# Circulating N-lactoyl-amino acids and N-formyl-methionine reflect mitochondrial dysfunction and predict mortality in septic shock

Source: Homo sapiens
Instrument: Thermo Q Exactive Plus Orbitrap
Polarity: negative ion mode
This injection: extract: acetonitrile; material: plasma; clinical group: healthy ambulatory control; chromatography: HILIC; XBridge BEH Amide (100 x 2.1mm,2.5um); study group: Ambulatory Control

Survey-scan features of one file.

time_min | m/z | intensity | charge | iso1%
3.75 | 105.038 | 4.3e4 | - | -
3.75 | 222.991 | 3.9e4 | - | -
3.75 | 102.038 | 3.7e4 | - | -
3.77 | 230.997 | 7.7e5 | - | -
3.77 | 128.047 | 3.6e5 | - | -
3.77 | 100.004 | 3.2e5 | - | -
3.77 | 305.055 | 3.1e5 | - | -
3.77 | 312.909 | 2.5e5 | 1 | 27
3.77 | 230.023 | 2.0e5 | - | -
3.77 | 500.279 | 1.6e5 | 1 | 41
3.77 | 243.160 | 1.3e5 | - | -
3.77 | 164.023 | 9.2e4 | - | -
3.77 | 125.900 | 8.0e4 | - | -
3.77 | 395.128 | 4.9e4 | - | -
3.77 | 220.887 | 4.9e4 | - | -
3.77 | 136.052 | 4.4e4 | - | -
3.79 | 305.034 | 4.1e5 | - | -
3.79 | 381.132 | 3.5e5 | - | -
3.79 | 137.024 | 2.4e5 | - | -
3.79 | 236.103 | 2.3e5 | - | -
3.79 | 477.176 | 2.2e5 | - | -
3.79 | 278.027 | 1.7e5 | - | -
3.79 | 325.165 | 1.3e5 | - | -
3.79 | 287.090 | 1.3e5 | - | -
3.79 | 383.129 | 1.2e5 | - | -
3.79 | 289.189 | 1.1e5 | - | -
3.79 | 191.056 | 1.1e5 | - | -
3.79 | 327.162 | 7.8e4 | - | -
3.79 | 259.013 | 7.2e4 | - | -
3.79 | 97.030 | 7.2e4 | - | -
3.79 | 137.987 | 6.9e4 | - | -
3.79 | 114.935 | 6.9e4 | - | -
3.79 | 187.121 | 6.8e4 | - | -
3.81 | 208.935 | 7.2e5 | - | -
3.81 | 232.976 | 3.8e5 | - | -
3.81 | 207.014 | 3.1e5 | - | -
3.81 | 210.932 | 2.7e5 | - | -
3.81 | 226.024 | 1.4e5 | - | -
3.81 | 303.002 | 1.4e5 | - | -
3.81 | 227.021 | 1.3e5 | - | -
